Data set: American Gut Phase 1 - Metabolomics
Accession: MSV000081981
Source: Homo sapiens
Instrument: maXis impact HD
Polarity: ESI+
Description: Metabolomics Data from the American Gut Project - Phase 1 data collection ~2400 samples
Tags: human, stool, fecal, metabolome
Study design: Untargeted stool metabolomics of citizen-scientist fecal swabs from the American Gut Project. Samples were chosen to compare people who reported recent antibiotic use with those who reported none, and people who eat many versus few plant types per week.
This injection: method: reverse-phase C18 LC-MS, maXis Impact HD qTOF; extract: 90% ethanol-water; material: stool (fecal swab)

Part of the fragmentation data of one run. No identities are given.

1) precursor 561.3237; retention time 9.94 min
faint [below 5%] at m/z 457.246, 117.094, 519.247, 455.450, 359.243, 394.929, 455.262, 558.572, 341.181, 501.327, 517.298.
moderate [5-30%] at m/z 559.514, 264.271, 515.320, 546.535, 516.315, 305.800, 282.278, 457.295, 307.160.
intense [above 30% of base peak] at m/z 561.326, 559.380.

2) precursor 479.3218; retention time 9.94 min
faint [below 5%] at m/z 477.280, 465.372, 124.938, 106.951, 432.354, 440.715, 473.258, 151.075, 421.192, 477.326, 437.209.
moderate [5-30%] at m/z 98.984, 311.140, 211.220, 419.242, 267.173, 284.268.
intense [above 30% of base peak] at m/z 479.323.

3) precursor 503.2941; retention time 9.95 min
intense [above 30% of base peak] at m/z 501.350, 457.272, 341.172, 258.867, 228.068, 400.239, 483.346, 83.084, 441.316, 501.186.

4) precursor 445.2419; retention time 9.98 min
faint [below 5%] at m/z 443.254, 360.950.
moderate [5-30%] at m/z 443.308, 161.079, 400.232, 322.237, 310.844, 371.237, 399.249, 334.260, 314.739.
intense [above 30% of base peak] at m/z 445.242.

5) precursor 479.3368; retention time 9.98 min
moderate [5-30%] at m/z 313.046, 431.228, 459.268, 382.951, 263.181, 412.990, 476.306, 477.477, 311.107, 339.188, 267.001, 462.419, 439.844, 325.193, 418.022.
intense [above 30% of base peak] at m/z 98.987, 311.146, 124.938, 142.950, 82.944, 477.326.

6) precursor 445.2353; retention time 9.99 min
moderate [5-30%] at m/z 399.230, 307.112, 400.249, 311.162, 404.993, 336.225, 323.248, 377.221, 429.298, 353.236, 442.434, 365.290.
intense [above 30% of base peak] at m/z 443.297, 443.322, 341.193.

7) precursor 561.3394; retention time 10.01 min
faint [below 5%] at m/z 87.036, 457.329, 559.268, 213.106.
moderate [5-30%] at m/z 559.523, 264.266, 546.524, 215.791, 515.315, 521.264, 558.477, 158.959, 204.963, 469.298, 99.081, 321.861, 90.976, 124.088, 343.332, 520.263, 528.553.
intense [above 30% of base peak] at m/z 559.382.

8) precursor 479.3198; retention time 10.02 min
faint [below 5%] at m/z 352.321, 272.973, 405.107, 476.391, 451.914, 284.798, 321.241, 343.015, 198.955, 364.929, 418.252, 476.241, 142.947, 124.937, 157.125, 409.969, 431.362, 372.212.
moderate [5-30%] at m/z 311.135, 476.323.
intense [above 30% of base peak] at m/z 479.320.

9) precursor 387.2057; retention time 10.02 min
faint [below 5%] at m/z 341.165, 371.237, 339.355.
moderate [5-30%] at m/z 341.197, 385.259, 385.298, 131.066, 190.137.
intense [above 30% of base peak] at m/z 387.201.

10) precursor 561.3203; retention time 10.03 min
faint [below 5%] at m/z 413.287, 559.311, 516.540, 355.175, 403.268, 124.087, 515.284, 521.258, 543.117.
moderate [5-30%] at m/z 282.282, 264.270, 310.312, 559.516, 515.319, 558.373, 458.279, 519.261, 81.072, 418.324, 399.219.
intense [above 30% of base peak] at m/z 561.327, 559.380.

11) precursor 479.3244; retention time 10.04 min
faint [below 5%] at m/z 459.311, 476.439, 459.463, 339.104, 435.358, 477.293, 267.167, 298.915.
moderate [5-30%] at m/z 311.133, 243.109, 124.934, 311.293, 431.356, 284.898, 253.123, 437.359, 348.194, 424.910, 473.965.
intense [above 30% of base peak] at m/z 479.327.

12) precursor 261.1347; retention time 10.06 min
moderate [5-30%] at m/z 259.244.
intense [above 30% of base peak] at m/z 261.133.

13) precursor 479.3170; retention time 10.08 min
moderate [5-30%] at m/z 476.807, 357.186, 289.122, 359.219, 476.348, 283.241, 435.362, 329.141, 431.366.
intense [above 30% of base peak] at m/z 98.983, 124.939, 458.985, 311.136, 313.152, 476.301, 343.758, 449.253, 142.947.

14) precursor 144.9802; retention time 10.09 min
intense [above 30% of base peak] at m/z 121.966, 131.962, 144.982.

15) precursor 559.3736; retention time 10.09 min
faint [below 5%] at m/z 230.109, 259.146, 449.214, 254.976, 459.290, 490.968, 458.262, 513.321.
moderate [5-30%] at m/z 515.316, 520.284, 516.320, 557.454, 87.042, 91.032, 273.147, 521.265, 128.089, 99.069, 556.367, 80.950, 556.442.
intense [above 30% of base peak] at m/z 559.380.

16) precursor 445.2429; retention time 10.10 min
faint [below 5%] at m/z 285.114, 404.961, 364.961, 399.157, 223.063, 378.373, 277.947, 395.665, 405.297, 443.658, 84.088, 329.121, 341.193.
moderate [5-30%] at m/z 443.299, 399.236, 443.328, 151.084, 443.260, 302.365.
intense [above 30% of base peak] at m/z 445.242.

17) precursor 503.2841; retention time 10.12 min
faint [below 5%] at m/z 298.167, 436.252, 133.100, 411.259, 501.408, 164.072, 399.179, 501.304, 458.270, 459.293, 447.278, 227.092.
moderate [5-30%] at m/z 501.365, 399.246, 457.273, 501.214, 437.250, 357.194, 500.402, 426.143, 501.051.
intense [above 30% of base peak] at m/z 503.286.

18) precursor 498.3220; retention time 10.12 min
moderate [5-30%] at m/z 496.571, 145.088, 375.285, 90.981, 87.048, 387.171, 203.111, 293.802, 175.145, 373.210, 496.806, 368.969, 294.941, 457.274, 495.293, 457.337, 496.300, 496.426, 203.081, 266.982, 433.244.
intense [above 30% of base peak] at m/z 495.577.

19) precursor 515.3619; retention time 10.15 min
faint [below 5%] at m/z 353.250, 247.095, 457.335, 377.247, 173.938, 512.457, 513.201, 513.402, 84.043, 239.117, 217.087, 451.016, 513.336, 513.506, 98.986.
moderate [5-30%] at m/z 512.334, 469.320, 153.116, 479.322, 434.390, 512.405.
intense [above 30% of base peak] at m/z 515.361.

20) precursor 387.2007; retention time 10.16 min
faint [below 5%] at m/z 345.325, 318.989, 80.946, 133.087, 341.156, 385.205, 320.955.
moderate [5-30%] at m/z 385.284, 123.047, 341.189, 385.162, 339.345, 247.078.
intense [above 30% of base peak] at m/z 387.200.

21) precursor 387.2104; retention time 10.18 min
moderate [5-30%] at m/z 385.194, 325.232, 284.815, 214.134.
intense [above 30% of base peak] at m/z 385.252, 341.196, 385.298.

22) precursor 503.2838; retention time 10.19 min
faint [below 5%] at m/z 389.188, 399.234, 403.185, 443.333, 458.267, 500.333.
moderate [5-30%] at m/z 501.371, 457.286, 501.321, 501.769, 500.541, 85.069, 268.201, 500.481.
intense [above 30% of base peak] at m/z 503.283.

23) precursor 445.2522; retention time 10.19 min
moderate [5-30%] at m/z 341.202, 375.148, 400.236, 138.065, 440.706, 230.011, 443.404.
intense [above 30% of base peak] at m/z 443.337, 443.303, 399.236.

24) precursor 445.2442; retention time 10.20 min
faint [below 5%] at m/z 149.131, 219.933, 404.971, 443.218, 197.101, 342.190, 90.976, 373.435, 425.463, 355.251.
moderate [5-30%] at m/z 443.301, 443.333, 399.238.
intense [above 30% of base peak] at m/z 445.240.

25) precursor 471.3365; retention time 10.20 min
moderate [5-30%] at m/z 123.118, 224.203, 397.031, 344.816, 237.141, 151.037, 469.360, 133.088, 301.249, 300.273, 335.228, 147.119, 447.989, 468.419, 404.971, 469.428.
intense [above 30% of base peak] at m/z 471.330.

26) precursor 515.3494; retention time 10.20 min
faint [below 5%] at m/z 513.410, 315.145, 191.904, 494.057, 499.353.
moderate [5-30%] at m/z 143.090, 512.424, 469.301, 512.271, 513.452.
intense [above 30% of base peak] at m/z 515.355.

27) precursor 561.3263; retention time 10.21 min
faint [below 5%] at m/z 262.252, 477.021, 243.249, 146.910, 458.277, 388.925, 504.459.
moderate [5-30%] at m/z 559.510, 519.267, 457.288, 194.139, 515.316, 515.340, 559.278, 559.309.
intense [above 30% of base peak] at m/z 559.382, 561.322.

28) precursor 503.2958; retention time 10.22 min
moderate [5-30%] at m/z 457.023, 411.265, 438.173, 446.315, 458.340.
intense [above 30% of base peak] at m/z 501.379, 458.285, 415.286, 500.361, 180.110, 457.267, 501.523, 109.104, 447.271, 437.237, 459.303, 465.370.

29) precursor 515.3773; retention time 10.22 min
moderate [5-30%] at m/z 496.342.
intense [above 30% of base peak] at m/z 513.402, 512.376, 141.168, 513.322, 171.950, 456.324, 469.377, 357.181, 84.045, 235.032, 449.190, 513.270, 180.984, 430.285, 469.313, 470.322, 80.949, 177.113, 297.225.

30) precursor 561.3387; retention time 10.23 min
faint [below 5%] at m/z 280.967, 460.998, 504.998.
moderate [5-30%] at m/z 559.514, 515.324, 310.312, 513.064, 519.260, 518.854, 469.308, 546.546, 427.260.
intense [above 30% of base peak] at m/z 559.384.

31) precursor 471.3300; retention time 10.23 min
faint [below 5%] at m/z 348.231, 469.395, 427.360, 285.167, 455.397, 184.175, 230.189, 468.381.
moderate [5-30%] at m/z 110.105, 273.243, 363.173.
intense [above 30% of base peak] at m/z 471.326.

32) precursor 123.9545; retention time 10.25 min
intense [above 30% of base peak] at m/z 83.061, 116.975.

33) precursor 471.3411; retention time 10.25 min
intense [above 30% of base peak] at m/z 468.428, 468.653, 431.996, 291.253, 218.917, 125.047, 469.375, 468.266, 469.460, 88.051, 163.146, 233.171, 469.436, 469.275, 171.148, 246.226, 311.168, 469.321.

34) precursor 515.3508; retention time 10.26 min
faint [below 5%] at m/z 472.335, 411.277, 513.413.
moderate [5-30%] at m/z 469.333, 512.495, 513.339, 422.216, 513.280, 448.991, 451.136, 513.509.
intense [above 30% of base peak] at m/z 515.354.

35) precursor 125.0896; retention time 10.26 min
intense [above 30% of base peak] at m/z 121.965.

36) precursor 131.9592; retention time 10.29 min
faint [below 5%] at m/z 123.965.
intense [above 30% of base peak] at m/z 121.967, 131.960.

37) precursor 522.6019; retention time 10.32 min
faint [below 5%] at m/z 311.295, 357.156, 519.959.
moderate [5-30%] at m/z 479.324, 311.137, 117.087, 211.091, 481.358, 452.943, 454.019, 519.294, 519.337, 356.973, 504.438, 519.554, 231.149, 328.843, 520.585.
intense [above 30% of base peak] at m/z 522.600.

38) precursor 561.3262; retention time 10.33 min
faint [below 5%] at m/z 247.742, 545.573, 549.782, 125.130.
moderate [5-30%] at m/z 515.318, 519.263, 559.141, 282.272, 516.326, 140.050, 376.330, 522.267, 481.056, 493.304, 558.412, 558.918.
intense [above 30% of base peak] at m/z 559.385, 561.327, 559.518.

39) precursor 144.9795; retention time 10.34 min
intense [above 30% of base peak] at m/z 121.967, 131.962, 144.982.

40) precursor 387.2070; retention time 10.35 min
moderate [5-30%] at m/z 297.189, 265.122, 295.191, 338.340.
intense [above 30% of base peak] at m/z 341.201, 385.293, 385.253, 321.247, 325.270, 385.227.

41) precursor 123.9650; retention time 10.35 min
faint [below 5%] at m/z 82.939.
intense [above 30% of base peak] at m/z 123.964.

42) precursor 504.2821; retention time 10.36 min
moderate [5-30%] at m/z 399.243, 502.322, 457.268, 437.977, 299.141, 415.224, 437.661, 502.387, 447.373, 208.171, 437.207, 317.251, 501.303, 501.361, 251.165, 432.000.
intense [above 30% of base peak] at m/z 504.289.

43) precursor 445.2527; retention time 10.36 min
moderate [5-30%] at m/z 399.227, 341.202, 219.134, 243.937, 402.241, 208.040, 376.165, 400.229, 443.001, 151.058, 179.142, 265.047, 390.207, 403.190, 442.305.
intense [above 30% of base peak] at m/z 443.330, 443.297.

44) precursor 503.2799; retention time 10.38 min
faint [below 5%] at m/z 458.278, 177.106, 227.092, 399.225, 422.975, 441.805.
moderate [5-30%] at m/z 457.279, 437.193, 501.362, 432.998, 352.183, 457.245, 90.975, 415.172, 496.826, 210.910, 257.965.
intense [above 30% of base peak] at m/z 503.285.

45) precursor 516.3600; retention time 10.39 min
moderate [5-30%] at m/z 94.056, 217.043, 482.811, 274.276, 311.179, 447.383, 479.326, 513.516, 411.270, 472.967, 510.174, 471.309, 473.260.
intense [above 30% of base peak] at m/z 516.357, 513.331, 469.323.

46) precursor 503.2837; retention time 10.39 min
faint [below 5%] at m/z 458.263, 464.996, 311.194, 355.243, 283.163, 334.958, 341.194, 457.286, 222.966, 438.203.
moderate [5-30%] at m/z 501.341, 242.124, 501.369, 437.199, 399.226, 175.135.
intense [above 30% of base peak] at m/z 503.279.

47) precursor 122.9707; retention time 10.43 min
intense [above 30% of base peak] at m/z 122.971, 106.074, 103.959.

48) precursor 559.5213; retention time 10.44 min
faint [below 5%] at m/z 516.994, 557.365, 520.210, 411.267, 476.373, 443.159, 87.027, 227.201, 250.988, 124.099, 457.279, 483.045.
moderate [5-30%] at m/z 87.044, 515.318, 556.381, 557.487, 90.976, 172.028, 519.266, 515.264, 557.414.
intense [above 30% of base peak] at m/z 559.514.

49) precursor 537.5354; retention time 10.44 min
moderate [5-30%] at m/z 281.293, 299.304, 284.289, 283.280, 256.268, 290.793, 181.216, 257.272, 479.318, 417.275, 493.434, 301.309, 318.790, 491.451, 271.270, 471.799, 534.331, 309.804, 329.221, 468.974.
intense [above 30% of base peak] at m/z 282.283, 537.529.

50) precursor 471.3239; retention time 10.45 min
faint [below 5%] at m/z 136.121, 411.260, 468.335, 251.050, 448.985.
moderate [5-30%] at m/z 469.390, 469.208, 355.118, 380.958, 468.537, 302.289, 133.086, 151.146, 469.448, 81.067, 113.133, 370.237, 87.045, 218.928, 425.308, 468.485.
intense [above 30% of base peak] at m/z 471.329.

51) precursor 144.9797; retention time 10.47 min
moderate [5-30%] at m/z 144.982.
intense [above 30% of base peak] at m/z 121.966, 131.962.
